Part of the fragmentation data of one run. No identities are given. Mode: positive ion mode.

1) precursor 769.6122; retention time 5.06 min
219.1157 ... 4; 769.6120 ... 100; 769.6198 ... 61

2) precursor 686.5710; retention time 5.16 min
391.2819 ... 21; 624.7661 ... 10; 686.5632 ... 100; 686.5706 ... 63

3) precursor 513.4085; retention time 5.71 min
175.1059 ... 6; 328.2071 ... 6; 504.8832 ... 12; 513.4017 ... 100; 513.4113 ... 94

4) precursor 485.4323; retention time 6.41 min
59.0597 ... 18; 59.0651 ... 15; 485.4283 ... 100; 485.4345 ... 84

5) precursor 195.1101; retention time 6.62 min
59.0470 ... 14; 82.0670 ... 14; 89.0616 ... 58; 126.0619 ... 14; 133.0309 ... 14; 133.0814 ... 44; 195.1117 ... 100

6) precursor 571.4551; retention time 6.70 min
527.2235 ... 8; 527.8596 ... 8; 562.9099 ... 11; 562.9266 ... 15; 563.4128 ... 11; 571.4532 ... 100; 571.4600 ... 92

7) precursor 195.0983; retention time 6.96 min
59.0622 ... 24; 71.0649 ... 24; 89.0603 ... 76; 133.0814 ... 76; 177.1102 ... 76; 195.0998 ... 100

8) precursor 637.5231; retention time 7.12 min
637.4567 ... 53; 637.4638 ... 42; 637.4709 ... 42; 637.4995 ... 26; 637.5102 ... 58; 637.5245 ... 100; 637.5352 ... 42; 637.5423 ... 42; 637.5494 ... 26; 637.9669 ... 26

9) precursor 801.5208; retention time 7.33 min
59.0588 ... 6; 801.5148 ... 93; 801.5269 ... 100

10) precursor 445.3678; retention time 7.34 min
59.0644 ... 22; 427.3567 ... 14; 428.3825 ... 14; 445.3683 ... 100

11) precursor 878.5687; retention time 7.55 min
600.4991 ... 20; 601.4897 ... 20; 601.5071 ... 46; 601.5278 ... 26; 861.4985 ... 20; 861.5317 ... 46; 878.5726 ... 100; 878.5811 ... 59

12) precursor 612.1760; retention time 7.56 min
612.1401 ... 15; 612.1576 ... 35; 612.1716 ... 60; 612.1890 ... 100; 612.1960 ... 30; 612.3569 ... 10; 612.4862 ... 25; 612.4932 ... 35; 612.5002 ... 40; 612.5107 ... 20

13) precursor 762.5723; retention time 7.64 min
704.5055 ... 22; 704.5168 ... 22; 704.5243 ... 33; 704.5430 ... 27; 755.5373 ... 17; 762.5635 ... 100; 762.5829 ... 50

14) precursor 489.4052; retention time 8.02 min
59.0599 ... 3; 59.0643 ... 7; 59.0697 ... 7; 99.1159 ... 3; 179.1069 ... 3; 301.1223 ... 3; 304.1948 ... 3; 487.8842 ... 7; 489.4020 ... 100; 489.4114 ... 46

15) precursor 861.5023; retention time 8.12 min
781.5322 ... 23; 781.5440 ... 30; 781.5558 ... 38; 781.5637 ... 45; 861.5091 ... 100

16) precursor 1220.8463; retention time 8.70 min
806.5787 ... 19; 828.5308 ... 31; 828.5471 ... 47; 828.5552 ... 28; 828.5634 ... 31; 829.5479 ... 19; 829.5641 ... 25; 1220.8348 ... 87; 1220.8447 ... 100; 1220.8645 ... 68

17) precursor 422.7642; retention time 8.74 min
295.2065 ... 7; 367.1830 ... 28; 367.1884 ... 62; 367.1938 ... 55; 367.1992 ... 48; 368.1854 ... 7; 368.2071 ... 10; 422.7601 ... 100

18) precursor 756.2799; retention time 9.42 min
59.0604 ... 50; 184.0708 ... 100

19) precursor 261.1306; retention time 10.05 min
85.0674 ... 2; 113.0542 ... 2; 127.0857 ... 2; 149.0162 ... 2; 158.9523 ... 2; 171.1112 ... 2; 199.1745 ... 2; 200.9651 ... 2; 261.1290 ... 79; 261.1336 ... 100

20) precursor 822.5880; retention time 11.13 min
810.5759 ... 8; 810.6000 ... 13; 810.6161 ... 13; 811.5859 ... 16; 811.6060 ... 21; 812.5683 ... 11; 822.5792 ... 64; 822.5953 ... 100

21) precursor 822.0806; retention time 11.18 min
810.6005 ... 66; 811.5783 ... 55; 811.6025 ... 45; 822.0732 ... 100; 822.0812 ... 77

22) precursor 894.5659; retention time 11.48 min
783.6544 ... 8; 836.5815 ... 12; 836.6142 ... 20; 850.5995 ... 12; 894.5691 ... 100; 894.5776 ... 46

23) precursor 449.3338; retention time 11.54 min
58.8912 ... 4; 59.0615 ... 38; 59.0659 ... 25; 413.3259 ... 4; 449.3313 ... 100; 449.3373 ... 71

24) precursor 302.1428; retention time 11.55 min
59.0603 ... 2; 241.9931 ... 5; 285.2328 ... 11; 285.2686 ... 7; 302.1414 ... 100

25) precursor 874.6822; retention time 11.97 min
814.4901 ... 55; 814.5143 ... 68; 816.6205 ... 81; 874.6801 ... 100

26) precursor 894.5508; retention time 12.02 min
836.5800 ... 30; 836.5922 ... 100; 836.6004 ... 50; 836.6127 ... 48; 836.6208 ... 63; 836.6371 ... 45; 836.6453 ... 20; 894.5547 ... 22

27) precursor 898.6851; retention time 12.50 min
839.6259 ... 16; 840.6129 ... 35; 840.6210 ... 41; 840.6375 ... 25; 840.6579 ... 20; 898.6743 ... 100; 898.6912 ... 62

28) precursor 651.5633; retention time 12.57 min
59.0621 ... 34; 651.5557 ... 100; 651.5665 ... 82

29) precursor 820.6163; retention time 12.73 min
762.5752 ... 35; 762.5908 ... 35; 762.6025 ... 23; 820.6113 ... 100; 820.6234 ... 83

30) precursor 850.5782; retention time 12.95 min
546.3362 ... 11; 792.6389 ... 23; 850.5712 ... 100; 850.5835 ... 84

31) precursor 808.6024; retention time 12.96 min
750.5237 ... 7; 762.5865 ... 7; 808.5939 ... 71; 808.6060 ... 100

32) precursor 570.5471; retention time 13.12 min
553.4358 ... 6; 570.5443 ... 100; 570.5510 ... 45

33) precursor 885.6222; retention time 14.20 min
827.6738 ... 17; 827.6860 ... 20; 827.6982 ... 20; 827.7064 ... 15; 827.7145 ... 13; 885.6094 ... 39; 885.6221 ... 100

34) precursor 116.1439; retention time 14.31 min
72.0808 ... 1; 74.0991 ... 10; 116.1440 ... 100

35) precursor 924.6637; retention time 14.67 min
369.3437 ... 6; 871.7662 ... 13; 924.6530 ... 100; 924.6658 ... 81; 924.6744 ... 67

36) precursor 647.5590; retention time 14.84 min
647.4703 ... 20; 647.5314 ... 20; 647.5422 ... 59; 647.5566 ... 100; 647.5674 ... 85; 647.5746 ... 70; 647.5818 ... 50; 647.5962 ... 20; 647.6177 ... 20; 647.6357 ... 29

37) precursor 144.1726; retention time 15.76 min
57.0727 ... 8; 60.0468 ... 41; 102.0891 ... 25; 102.0934 ... 41; 102.1291 ... 16; 144.1699 ... 100; 144.1732 ... 100

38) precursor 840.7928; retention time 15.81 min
840.7142 ... 30; 840.7266 ... 25; 840.7470 ... 30; 840.7552 ... 57; 840.7634 ... 52; 840.7757 ... 58; 840.7839 ... 62; 840.7921 ... 67; 840.8003 ... 100; 840.8207 ... 26

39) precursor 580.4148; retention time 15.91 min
301.1277 ... 22; 301.1326 ... 50; 301.1375 ... 100; 301.1473 ... 45; 302.1313 ... 33; 302.1386 ... 61; 302.1436 ... 67; 302.1485 ... 33; 302.1534 ... 28

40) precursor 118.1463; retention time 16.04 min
72.0822 ... 22; 75.1025 ... 18; 86.0974 ... 84; 86.1013 ... 45; 86.1066 ... 36; 100.1104 ... 18; 101.1166 ... 22; 101.1237 ... 26; 118.1475 ... 100

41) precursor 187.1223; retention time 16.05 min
88.0234 ... 14; 104.9919 ... 27; 127.9553 ... 23; 127.9585 ... 23; 145.0945 ... 14; 145.1047 ... 14; 169.9618 ... 55; 169.9655 ... 100; 187.1197 ... 41; 187.1255 ... 95

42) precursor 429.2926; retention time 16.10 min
59.0580 ... 14; 59.0623 ... 36; 59.0721 ... 14; 117.1132 ... 14; 371.1633 ... 14; 429.2874 ... 78; 429.2961 ... 100

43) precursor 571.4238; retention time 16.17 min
511.2778 ... 10; 554.4345 ... 10; 562.9001 ... 10; 571.4164 ... 58; 571.4266 ... 100

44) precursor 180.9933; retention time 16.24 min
122.9685 ... 34; 122.9716 ... 55; 122.9747 ... 45; 139.9898 ... 34; 139.9965 ... 77; 140.0065 ... 45; 150.9833 ... 34; 180.9894 ... 100

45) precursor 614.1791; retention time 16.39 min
357.0632 ... 28; 556.1522 ... 28; 569.8973 ... 28; 569.9446 ... 28; 597.4591 ... 28; 614.1720 ... 100; 614.1790 ... 86

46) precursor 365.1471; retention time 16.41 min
59.0588 ... 8; 84.0810 ... 15; 320.9730 ... 15; 365.1448 ... 100; 365.1502 ... 84

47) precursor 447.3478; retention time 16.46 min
149.0213 ... 59; 447.3415 ... 93; 447.3504 ... 100

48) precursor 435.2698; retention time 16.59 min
59.0644 ... 12; 59.0698 ... 12; 138.0045 ... 12; 179.0220 ... 12; 179.0296 ... 19; 377.1203 ... 19; 435.2704 ... 100; 435.2763 ... 50

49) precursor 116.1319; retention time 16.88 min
72.0844 ... 5; 74.0992 ... 100

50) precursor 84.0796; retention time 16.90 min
55.0656 ... 4; 84.0796 ... 100; 84.0835 ... 88

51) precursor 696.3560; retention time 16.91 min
652.1942 ... 10; 696.3497 ... 100; 696.3610 ... 100

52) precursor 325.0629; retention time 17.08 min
266.9833 ... 9; 267.0249 ... 9; 325.0658 ... 100

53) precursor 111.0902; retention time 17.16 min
67.9237 ... 5; 68.0507 ... 10; 68.0600 ... 5; 69.0708 ... 15; 70.0678 ... 10; 83.0001 ... 5; 83.0593 ... 10; 83.0632 ... 15; 111.0886 ... 50; 111.0916 ... 100

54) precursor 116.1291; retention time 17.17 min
72.0819 ... 5; 74.0978 ... 100

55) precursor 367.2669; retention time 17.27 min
88.1082 ... 33; 88.1108 ... 45; 88.1148 ... 61; 88.1188 ... 39; 89.1123 ... 28; 89.1190 ... 45; 367.2617 ... 100

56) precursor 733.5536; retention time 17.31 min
733.1812 ... 15; 733.3801 ... 15; 733.4069 ... 21; 733.4490 ... 21; 733.5102 ... 32; 733.5217 ... 58; 733.5331 ... 68; 733.5446 ... 100; 733.5522 ... 73; 733.5638 ... 42

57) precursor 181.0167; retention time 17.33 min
122.9670 ... 54; 122.9748 ... 37; 122.9811 ... 46; 122.9873 ... 37; 139.9949 ... 82; 139.9982 ... 73; 140.0033 ... 37; 163.9934 ... 37; 181.0161 ... 91; 181.0199 ... 100

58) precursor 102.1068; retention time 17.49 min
58.0672 ... 24; 60.0476 ... 100; 60.0837 ... 83; 72.0818 ... 11; 74.1002 ... 45

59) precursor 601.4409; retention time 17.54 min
497.9216 ... 10; 557.8753 ... 10; 584.4615 ... 10; 592.9219 ... 10; 601.4328 ... 50; 601.4467 ... 100

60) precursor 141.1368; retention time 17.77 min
58.0718 ... 3; 84.0812 ... 29; 95.0844 ... 10; 99.0543 ... 7; 122.0977 ... 7; 124.1058 ... 7; 141.1376 ... 100

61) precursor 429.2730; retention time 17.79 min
59.0653 ... 25; 346.9877 ... 25; 429.2698 ... 91; 429.2757 ... 100

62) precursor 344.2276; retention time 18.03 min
133.0862 ... 26; 221.1320 ... 10; 250.9962 ... 10; 327.0023 ... 10; 327.0688 ... 26; 327.0790 ... 37; 327.0867 ... 26; 327.1914 ... 21; 327.1991 ... 79; 344.2240 ... 100

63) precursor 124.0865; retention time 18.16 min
82.9935 ... 4; 82.9961 ... 9; 83.0000 ... 9; 83.0025 ... 9; 83.0103 ... 4; 83.0579 ... 9; 95.0717 ... 4; 96.0939 ... 4; 101.0111 ... 4; 124.0881 ... 100

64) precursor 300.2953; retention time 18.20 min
89.0614 ... 11; 133.0844 ... 22; 177.1156 ... 11; 283.1621 ... 22; 283.1740 ... 100; 283.1812 ... 72; 283.1859 ... 39; 283.1907 ... 28; 283.2668 ... 17; 300.2917 ... 11

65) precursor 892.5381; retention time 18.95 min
59.0720 ... 4; 786.8145 ... 9; 830.7120 ... 9; 830.7649 ... 9; 830.8423 ... 9; 832.8064 ... 9; 892.5258 ... 59; 892.5342 ... 100; 892.5469 ... 55

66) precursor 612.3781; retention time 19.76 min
221.0775 ... 32; 357.0684 ... 32; 610.2667 ... 32; 612.3767 ... 100

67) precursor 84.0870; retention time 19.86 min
84.0462 ... 17; 84.0539 ... 11; 84.0798 ... 89; 84.0837 ... 100; 84.0876 ... 25

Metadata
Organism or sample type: Homo sapiens
Preparation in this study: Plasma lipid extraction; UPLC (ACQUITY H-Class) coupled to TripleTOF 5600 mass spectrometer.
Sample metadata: material: plasma
Project: Comparable plasma lipid changes in patients with high-grade cervical intraepithelial neoplasia and patients with cervical cancer
MassIVE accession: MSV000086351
